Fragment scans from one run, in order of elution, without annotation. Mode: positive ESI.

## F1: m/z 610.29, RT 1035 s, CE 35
strong (>30%): 397.28 448.26
medium (5-30%): 195.22 236.12 365.16 366.34 368.19 396.38 398.31 436.17 449.32 577.33 578.33
weak (<5%): 399.32 434.36 437.26 450.25 592.37

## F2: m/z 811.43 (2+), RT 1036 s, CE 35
strong (>30%): 680.13 736.34 737.17
medium (5-30%): 666.05 681.02 722.63 723.56 788.17 789.01 792.92 793.69 1065.51 1066.64 1164.61 1165.62 1166.61 1221.62 1222.62

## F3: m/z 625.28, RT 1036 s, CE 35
strong (>30%): 413.31 607.41 608.41
medium (5-30%): 381.33 395.28 411.11 412.30 414.34 593.35
weak (<5%): 195.08 363.32 576.44 594.38

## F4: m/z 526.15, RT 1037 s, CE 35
strong (>30%): 397.10
medium (5-30%): 158.12 176.17 193.08 361.12 379.22 398.22 437.14
weak (<5%): 322.08 438.22 508.20 509.33

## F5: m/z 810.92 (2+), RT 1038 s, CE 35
strong (>30%): 680.07 736.60
medium (5-30%): 665.88 666.62 681.08 722.50 723.36 727.69 737.58 788.16 789.07 793.72 1065.54 1164.57 1165.68 1221.60 1222.73
weak (<5%): 1066.54

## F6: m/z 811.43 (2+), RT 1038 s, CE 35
strong (>30%): 680.07 736.64
medium (5-30%): 665.82 666.60 681.09 722.63 737.60 788.20 793.72 1065.53 1164.68 1165.65 1221.68 1222.61
weak (<5%): 723.45 727.56 789.12 994.54

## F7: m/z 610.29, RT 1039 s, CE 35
strong (>30%): 397.25 448.23
medium (5-30%): 195.18 236.22 365.27 368.30 398.40 436.23 449.24 577.29 578.36
weak (<5%): 366.29 395.26 399.39 437.24 592.20

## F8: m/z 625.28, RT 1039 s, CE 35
strong (>30%): 413.29 607.33 608.33
medium (5-30%): 381.23 395.28 411.32 414.36 593.40 594.39
weak (<5%): 195.15 412.31

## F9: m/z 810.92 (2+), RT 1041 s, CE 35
strong (>30%): 680.10 681.09 736.38 737.06
medium (5-30%): 666.00 671.63 682.13 722.24 723.15 728.01 788.34 793.40 994.48 1065.64 1164.50 1165.60 1221.57 1222.66

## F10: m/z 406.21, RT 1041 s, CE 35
strong (>30%): 209.14
medium (5-30%): 131.12 227.11
weak (<5%): 191.17

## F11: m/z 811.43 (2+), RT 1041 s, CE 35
strong (>30%): 680.07 736.59
medium (5-30%): 666.10 666.94 681.07 722.64 737.53 788.11 793.33 1065.54 1164.56 1165.60 1166.69 1221.60 1222.66
weak (<5%): 723.58 994.53 1066.59

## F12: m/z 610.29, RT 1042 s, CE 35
strong (>30%): 397.26 448.27
medium (5-30%): 195.13 236.14 365.33 368.24 398.27 436.22 449.30 577.36 578.39
weak (<5%): 366.18 395.42 399.27 434.40 437.34 450.32 592.31

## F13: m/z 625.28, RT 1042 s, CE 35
strong (>30%): 413.22 607.35 608.40
medium (5-30%): 195.22 381.31 395.37 396.43 411.09 414.34 591.65 593.27
weak (<5%): 321.96 448.38 594.41 609.44

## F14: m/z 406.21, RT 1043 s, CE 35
strong (>30%): 209.13 227.06
medium (5-30%): 131.10
weak (<5%): 167.10 191.21

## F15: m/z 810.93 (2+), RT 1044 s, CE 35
strong (>30%): 680.03 736.43 737.13
medium (5-30%): 666.16 681.11 722.61 727.68 738.09 788.09 789.16 793.39 1065.56 1066.55 1164.58 1165.60 1166.59 1221.61 1222.66

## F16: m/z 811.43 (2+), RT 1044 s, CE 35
strong (>30%): 679.90 680.55 736.39 737.11 788.23
medium (5-30%): 666.04 722.41 723.04 728.26 738.22 793.08 794.08 1065.53 1066.50 1164.56 1165.57 1221.65 1222.66

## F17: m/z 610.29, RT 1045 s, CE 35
strong (>30%): 397.24 448.24
medium (5-30%): 195.09 236.15 365.19 368.23 396.40 398.23 436.29 449.23 577.32 578.44
weak (<5%): 366.24 395.30 399.31 434.26 450.33 592.28

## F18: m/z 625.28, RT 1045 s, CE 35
strong (>30%): 413.29 607.34
medium (5-30%): 381.37 395.29 396.32 411.24 414.30 593.28 594.45 608.38
weak (<5%): 195.32 382.30 448.27 495.07 609.33

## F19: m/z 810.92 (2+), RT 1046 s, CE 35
strong (>30%): 666.14 680.06 736.42 737.11 1164.65
medium (5-30%): 667.07 681.08 722.39 723.18 738.21 788.23 793.18 994.55 1065.49 1066.58 1165.60 1221.67 1222.57

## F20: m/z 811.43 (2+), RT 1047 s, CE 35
strong (>30%): 680.11 736.65
medium (5-30%): 666.08 681.07 722.69 727.68 737.52 738.20 788.15 789.01 793.60 1065.54 1164.61 1165.61 1221.65
weak (<5%): 723.64 1066.58 1222.65

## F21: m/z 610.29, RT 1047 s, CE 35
strong (>30%): 397.29 448.29
medium (5-30%): 195.10 236.28 365.35 366.32 368.29 396.27 398.30 436.22 449.27 577.37 578.50
weak (<5%): 369.32 395.26 450.37 591.21

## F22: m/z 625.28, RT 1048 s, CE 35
strong (>30%): 413.27 607.36
medium (5-30%): 381.28 395.32 411.43 414.27 593.36 594.33 608.51 609.42
weak (<5%): 195.14 363.40 382.25 396.38

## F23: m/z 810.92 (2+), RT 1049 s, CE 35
strong (>30%): 680.08 736.60
medium (5-30%): 666.18 681.04 722.65 727.81 737.62 787.87 788.59 793.25 1065.58 1164.55 1165.51 1166.60 1221.53 1222.51
weak (<5%): 994.45 1066.60

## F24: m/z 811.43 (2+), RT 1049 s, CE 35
strong (>30%): 680.12 736.37 737.07 788.12 1164.53
medium (5-30%): 665.94 666.63 681.07 722.72 727.62 738.03 793.26 794.16 994.61 1065.56 1165.57 1221.59 1222.76

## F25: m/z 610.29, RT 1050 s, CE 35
strong (>30%): 397.28 448.28
medium (5-30%): 195.11 236.17 365.26 366.30 368.23 398.33 436.30 449.26 577.34 578.33
weak (<5%): 224.29 399.36 592.39

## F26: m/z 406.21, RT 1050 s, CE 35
strong (>30%): 209.19
medium (5-30%): 131.14 227.07
weak (<5%): 207.12 225.10

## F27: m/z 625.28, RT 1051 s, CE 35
strong (>30%): 413.24 607.34 608.33
medium (5-30%): 195.18 381.35 395.35 411.35 414.40 448.27 593.36 594.40
weak (<5%): 382.30 396.33 575.54 609.45

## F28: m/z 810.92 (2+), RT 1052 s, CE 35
strong (>30%): 680.53 736.62
medium (5-30%): 665.85 666.57 679.81 722.70 727.77 737.59 788.15 789.11 793.62 994.51 1065.61 1066.60 1164.55 1165.59 1221.63 1222.66

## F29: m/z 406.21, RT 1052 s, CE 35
strong (>30%): 209.14
medium (5-30%): 131.16
weak (<5%): 191.23

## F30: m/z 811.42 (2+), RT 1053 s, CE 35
strong (>30%): 680.14 736.68
medium (5-30%): 665.88 666.58 681.05 722.43 723.11 727.77 737.54 787.94 788.62 793.30 1065.70 1066.65 1164.63 1165.67 1221.61
weak (<5%): 738.14

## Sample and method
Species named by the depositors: Glycine max
Instrument: LTQ-FT (Thermo Fisher Scientific)
Run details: tissue: green seed; cultivar: Tanbakuro; organism: Glycine max
Dataset: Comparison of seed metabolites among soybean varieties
